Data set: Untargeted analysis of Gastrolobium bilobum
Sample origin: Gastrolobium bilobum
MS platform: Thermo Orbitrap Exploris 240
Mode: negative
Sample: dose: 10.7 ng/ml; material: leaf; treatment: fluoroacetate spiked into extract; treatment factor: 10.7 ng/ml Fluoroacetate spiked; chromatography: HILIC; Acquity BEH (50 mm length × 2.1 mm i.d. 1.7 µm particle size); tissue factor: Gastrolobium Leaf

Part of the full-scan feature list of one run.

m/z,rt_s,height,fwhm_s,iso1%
358.8513,104,1.1e5,4,-
165.0225,104,7.8e4,5,-
287.9916,104,6.3e4,1,-
272.0177,104,7.1e4,1,-
182.9784,104,7.0e4,2,-
203.0224,104,2.2e5,1,-
327.1297,104,9.9e4,1,-
270.8796,104,7.6e4,3,-
218.0304,104,7.6e4,3,-
184.9843,104,5.0e4,2,-
91.0094,105,1.2e5,2,-
553.1564,105,1.0e5,1,-
172.8679,105,9.6e4,4,-
354.8410,105,7.2e4,2,-
201.0381,105,7.0e4,1,-
182.9992,105,6.8e4,3,-
227.0563,105,6.5e4,3,-
170.8708,105,1.2e5,4,-
274.8900,105,7.7e4,5,-
163.8974,105,5.7e4,2,-
182.9802,105,5.1e4,1,-
363.9729,105,5.0e4,1,-
162.8391,105,1.1e5,2,-
145.9236,105,5.3e4,5,-
102.9568,105,1.9e5,6,-
143.0462,105,1.6e5,1,-
160.8420,105,1.4e5,2,-
185.0221,105,8.0e4,2,-
101.9338,105,5.8e4,3,-
421.1353,105,3.8e5,1,21
100.9336,105,3.7e5,5,-
133.0506,105,3.4e5,4,-
296.0735,105,3.3e5,1,-
279.0834,105,2.5e5,1,-
347.0708,105,2.3e5,1,-
411.1064,105,2.0e5,1,-
243.0622,105,1.9e5,1,-
385.1354,105,7.5e4,1,-
438.1256,105,7.1e4,1,-
327.1085,105,9.3e4,1,-
413.1036,105,9.3e4,1,-
489.1226,105,7.6e4,1,-
254.9057,105,7.5e4,4,-
192.9288,105,6.9e4,6,-
375.1297,105,6.8e4,1,-
265.0542,105,1.9e5,1,-
332.8488,106,5.1e4,4,-
151.0612,106,5.4e5,1,8
144.9234,106,3.7e5,6,-
296.9815,106,1.4e5,11,-
371.0982,106,9.1e4,1,-
315.0509,106,6.4e4,1,-
280.9830,106,4.8e4,5,-
180.8996,106,1.9e5,5,-
182.8967,106,6.5e4,4,-
338.8672,106,5.3e4,4,-
79.0176,106,5.3e4,3,-
135.0424,106,4.7e4,2,-
432.8572,106,8.4e4,2,-
234.7614,106,5.4e4,4,-
136.9098,106,4.7e4,6,-
348.8959,106,1.8e5,4,-
300.0856,106,4.9e4,1,-
426.8386,106,1.2e5,4,-
310.1147,106,9.1e4,1,-
341.0879,106,8.9e4,1,-
322.8931,106,5.8e4,4,-
264.9344,107,3.0e5,6,-
500.8448,107,5.1e4,1,-
494.8267,107,4.9e4,3,-
342.8773,107,1.4e5,5,-
416.8832,107,8.9e4,4,-
242.9998,107,7.2e4,4,-
175.0248,107,6.8e4,2,-
104.9538,107,7.8e4,6,-
282.0844,107,3.6e5,1,11
366.0457,107,7.2e4,1,-
434.0336,107,4.6e4,1,-
68.9957,108,2.1e5,5,-
350.0721,108,1.1e5,1,-
146.9386,108,2.6e5,11,-
356.0987,108,1.7e5,1,22
187.0976,108,9.6e4,2,-
251.0205,108,5.2e4,4,-
146.9660,108,1.9e5,4,-
424.0862,108,5.3e4,1,-
194.9058,108,2.2e5,9,-
119.9470,108,5.0e4,5,-
484.8703,108,4.9e4,2,-
381.0960,108,4.9e4,1,-
278.9302,108,4.7e4,3,-
248.8873,108,4.9e4,3,-
410.8648,108,1.7e5,4,-
197.9631,108,1.4e5,3,-
391.1248,108,1.3e5,1,-
335.8911,108,6.0e4,8,-
184.9159,108,4.8e4,3,-
172.9579,108,5.3e5,8,-
208.9346,108,2.4e5,6,-
116.9285,108,2.2e5,10,-
265.0540,108,8.9e4,2,-
173.9575,108,8.2e4,5,-
245.9842,108,7.0e4,3,-
273.8912,108,6.3e4,3,-
154.9474,108,5.5e4,8,-
250.9817,108,5.4e4,3,-
187.0379,109,3.9e5,1,-
197.0666,109,3.3e5,1,-
443.1195,109,2.4e5,1,-
160.0615,109,2.2e5,1,-
151.0612,109,2.9e5,1,-
286.9508,109,8.5e4,3,-
102.9488,109,5.6e4,2,-
184.9928,109,4.8e4,2,-
241.0466,109,4.0e5,1,-
220.0826,109,3.9e5,1,12
184.9843,109,6.6e4,2,-
177.9031,109,5.6e4,8,-
175.0612,109,5.2e4,4,-
310.1144,109,4.6e4,1,-
435.0909,109,3.7e5,1,25
226.9964,109,2.9e5,2,-
210.9314,109,1.4e5,4,-
305.0127,109,1.2e5,2,-
384.0725,109,1.1e5,1,-
208.9858,109,1.1e5,2,-
227.0551,109,7.6e4,3,-
354.1408,109,7.1e4,1,-
571.0663,109,5.4e4,1,-
519.0518,109,5.1e4,1,-
146.0347,109,5.1e4,9,-
187.9418,109,3.3e5,3,-
318.9798,109,2.0e5,9,-
503.0785,109,1.3e5,1,-
210.9691,109,1.0e5,3,-
513.0337,109,9.3e4,2,-
235.9535,109,7.6e4,3,-
223.9086,109,6.6e4,9,-
366.0962,109,6.4e4,1,-
200.9529,109,5.8e4,6,-
451.0648,109,5.4e4,1,-
330.1196,109,1.8e5,1,-
550.1417,109,9.1e4,1,-
254.0154,109,7.6e4,2,-
393.1154,109,6.7e4,1,-
88.0040,109,5.9e4,4,-
212.9649,109,5.3e4,1,-
262.9761,109,5.0e4,7,-
452.9227,109,4.7e4,1,-
533.1511,110,2.1e5,2,26
523.1223,110,1.2e5,2,-
399.0995,110,7.1e4,1,-
138.8601,110,1.8e5,11,-
237.0252,110,7.0e4,3,-
355.1248,110,5.7e4,1,-
68.9957,110,2.9e5,5,-
142.9817,110,2.5e5,3,-
173.0091,110,1.5e5,3,-
191.0197,110,9.4e4,3,-
217.0483,110,5.3e4,1,-
481.0963,110,5.1e5,2,19
229.9372,110,1.6e5,3,-
549.0838,110,1.1e5,1,-
174.9543,110,1.1e5,4,-
163.0611,110,1.0e5,1,-
497.0704,110,9.1e4,2,-
210.9833,110,7.4e4,7,-
71.0138,110,6.9e4,1,-
233.9362,110,6.7e4,2,-
129.0193,110,1.2e5,1,-
188.0564,110,1.1e5,2,-
176.9494,110,1.1e5,2,-
220.9597,110,1.0e5,6,-
236.8304,110,6.4e4,4,-
144.9774,110,3.1e5,10,-
182.0459,110,1.2e5,1,-
111.0200,110,2.0e5,1,-
99.0088,110,9.2e4,3,-
367.0646,110,5.1e4,1,-
345.0828,111,3.5e5,1,17
335.0542,111,1.0e5,1,-
212.9650,111,5.5e4,2,-
299.0886,111,2.8e5,1,13
174.0772,111,1.7e5,2,-
219.0775,111,1.4e5,1,-
299.0774,111,1.2e5,1,-
423.0908,111,7.9e4,1,-
330.1043,111,4.4e5,1,-
355.1036,111,2.8e5,1,22
267.1085,111,1.0e5,1,-
278.9302,111,5.2e4,2,-
357.1406,111,4.8e4,1,-
218.9634,111,5.6e5,8,-
381.1016,111,5.2e5,1,16
431.0982,111,7.8e4,1,-
316.8746,111,7.6e4,3,-
269.0879,111,4.6e5,1,11
331.0801,111,3.8e5,1,19
295.1034,111,3.4e5,1,16
409.0963,111,3.1e5,1,17
358.0991,111,2.4e5,1,18
259.0590,111,1.7e5,1,-
325.0928,111,1.4e5,1,-
57.9757,111,6.8e4,6,-
221.0666,111,6.8e4,1,-
337.0755,111,6.3e4,1,-
397.0754,111,6.3e4,1,-
331.1075,111,5.2e4,1,-
546.8397,111,5.1e4,4,-
163.0248,111,4.7e4,2,-
329.0880,111,1.3e5,1,-
375.0933,111,8.8e4,1,-
144.8944,111,5.3e4,2,-
477.0838,111,5.2e4,1,-
207.0662,112,1.2e5,1,-
178.8152,112,5.7e4,4,-
294.9822,112,5.2e4,4,-
242.9434,112,5.2e4,4,-
192.8406,112,4.8e4,10,-
226.8012,112,1.1e5,5,-
219.9629,112,7.8e4,5,-
232.9246,112,7.1e4,8,-
472.8337,112,5.9e4,4,-
212.8817,112,5.5e4,4,-
75.0087,112,3.4e5,15,-
224.8035,112,1.4e5,5,-
451.0464,112,9.5e4,1,-
392.8954,112,5.0e4,5,-
328.9040,112,5.0e4,4,-
327.1297,112,2.3e5,2,-
383.0596,112,2.3e5,1,-
232.7638,112,8.9e4,4,-
227.0594,112,8.7e4,3,-
400.0499,112,6.2e4,1,-
129.9758,112,2.5e5,5,-
155.8742,112,2.2e5,5,-
478.8519,112,8.5e4,1,-
236.0888,112,8.4e4,1,-
234.7614,112,6.7e4,3,-
182.9993,112,6.3e4,3,-
317.1010,112,5.9e4,1,-
395.1171,112,5.8e4,1,-
217.0483,112,4.9e4,1,-
227.0769,112,4.7e4,1,-
181.0718,112,8.6e4,1,-
396.0326,113,1.7e5,1,-
299.9192,113,1.5e5,8,-
464.0201,113,8.5e4,1,-
238.9317,113,1.0e5,5,-
100.9051,113,8.4e4,3,-
242.0518,113,5.7e5,5,-
157.8719,113,1.5e5,5,-
144.9918,113,7.2e4,9,-
258.9159,113,3.6e5,9,-
363.9731,113,6.6e4,6,-
210.8841,113,6.2e4,6,-
275.0885,113,6.2e4,2,-
385.1140,113,1.2e5,1,-
285.9086,113,7.1e4,7,-
84.9907,113,6.3e4,9,-
230.9984,113,5.6e4,11,-
184.9928,113,5.3e4,4,-
98.9719,113,2.2e5,10,-
306.9192,113,8.7e4,5,-
157.0618,114,1.4e5,1,-
254.9604,114,5.9e4,1,-
394.8907,114,5.8e5,5,-
332.9220,114,2.2e5,10,-
462.8783,114,1.9e5,5,-
367.9065,114,7.9e4,5,-
188.9331,114,7.6e4,2,-
190.8884,114,6.0e4,2,-
184.9843,114,5.6e4,3,-
396.8919,114,5.3e4,4,-
326.9034,114,4.8e5,5,-
343.0458,114,3.0e5,4,-
188.0565,114,4.8e4,1,-
243.0552,114,4.6e4,4,-
161.0455,114,5.5e5,2,-
118.9925,114,5.4e5,11,-
299.0773,114,1.9e5,1,-
203.0561,114,1.9e5,1,-
400.9093,114,1.7e5,5,-
245.0435,114,1.4e5,1,-
168.9894,114,1.4e5,11,-
137.0245,114,5.8e4,2,-
145.0507,114,5.2e4,9,-
254.9266,114,5.0e4,3,-
212.9792,114,2.7e5,8,-
239.0537,114,2.1e5,1,-
344.9791,114,1.7e5,7,-
244.9854,114,1.5e5,6,-
229.0483,114,1.5e5,1,-
191.0561,114,1.5e5,9,-
123.9021,114,1.3e5,7,-
126.9050,114,1.2e5,12,-
220.0826,114,9.8e4,1,-
174.9560,114,8.2e4,2,-
261.0616,114,6.3e4,1,-
71.0138,115,3.6e5,1,-
119.0350,115,3.6e5,1,-
143.0350,115,3.2e5,2,-
131.0714,115,2.7e5,1,-
101.0244,115,2.6e5,2,-
68.9957,115,2.5e5,2,-
59.0138,115,2.3e5,2,-
160.0616,115,2.0e5,1,-
149.0455,115,1.7e5,3,-
87.0087,115,1.7e5,3,-
131.0350,115,1.5e5,2,-
375.0286,115,1.1e5,1,-
443.0161,115,9.8e4,1,-
307.0411,115,8.6e4,1,-
142.8967,115,8.1e4,3,-
281.0619,115,6.0e4,1,-
231.0456,115,5.8e4,1,-
117.0193,115,5.7e4,1,-
188.8875,115,5.6e4,1,-
442.8944,115,4.9e4,2,-
266.0882,115,4.7e5,1,15
219.0147,115,1.7e5,12,-
230.9699,115,1.1e5,1,-
194.9887,115,8.3e4,5,-
100.9050,115,7.3e4,1,-
294.9823,115,6.2e4,2,-
511.0040,115,4.9e4,1,-
157.0118,115,4.6e4,3,-
98.9068,115,2.0e5,3,-
468.8968,115,1.6e5,3,-
530.8657,115,1.2e5,3,-
323.0598,115,9.7e4,2,-
125.9000,115,7.9e4,2,-
598.8529,115,6.6e4,1,-
374.9066,115,6.1e4,4,-
395.8939,115,5.9e4,5,-
536.8841,115,1.0e5,1,-
144.8943,115,6.7e4,2,-
371.9013,115,6.2e4,2,-
604.8716,115,5.7e4,2,-
698.8659,115,6.9e4,1,-
50.3251,115,5.0e4,2,-
766.8522,115,4.7e4,1,-
834.8404,115,4.7e4,1,-
860.8473,115,8.9e4,1,-
664.8717,115,6.5e4,1,-
732.8597,115,4.8e4,1,-
724.8724,115,3.0e5,1,-
690.8787,115,2.8e5,1,-
622.8910,115,1.9e5,1,-
826.8532,115,1.2e5,1,-
657.3871,115,8.9e4,1,-
656.8848,116,4.7e5,1,13
758.8665,116,1.8e5,1,-
792.8597,116,1.7e5,1,-
453.9263,116,1.1e5,2,37
759.3689,116,6.3e4,1,-
691.3806,116,5.4e4,1,-
249.9639,116,1.1e5,3,-
385.9388,116,1.1e5,3,-
135.0424,116,5.3e4,2,-
293.1243,116,9.4e4,1,-
59.0138,116,1.1e5,1,-
97.0119,116,7.5e4,2,-
172.0615,116,5.6e4,1,-
234.9837,116,5.1e4,2,-
309.0206,116,4.8e4,2,-
436.9492,116,4.8e4,2,-
119.0349,116,4.9e5,1,-
266.0882,116,4.6e5,1,11
173.0093,116,1.3e5,2,-
68.9958,116,1.2e5,3,-
293.0490,117,2.5e5,2,-
329.0880,117,1.3e5,2,25
230.9698,117,1.0e5,5,-
220.0827,117,8.0e4,1,-
275.0385,117,7.6e4,1,-
204.0855,117,7.4e4,1,-
190.8884,117,6.6e4,1,-
79.0176,117,5.2e4,4,-
163.0612,117,5.8e5,2,8
101.0244,117,3.9e5,2,-
143.0350,117,1.5e5,2,-
175.0248,117,9.5e4,1,-
371.1195,117,8.7e4,2,-
241.0330,117,8.5e4,1,-
231.0487,117,7.4e4,2,-
323.1349,117,7.4e4,2,-
381.1038,117,6.3e4,2,-
187.8888,117,4.6e4,2,-
181.0717,117,6.1e5,1,7
343.1246,117,5.7e5,1,16
207.0510,117,5.1e5,1,7
161.0455,117,3.0e5,2,-
71.0139,117,1.4e5,1,-
145.0142,117,9.9e4,1,-
305.0183,117,9.2e4,2,-
129.0193,117,7.2e4,1,-
293.0270,117,6.1e4,1,-
173.9262,117,2.8e5,3,-
144.9235,117,2.6e5,4,-
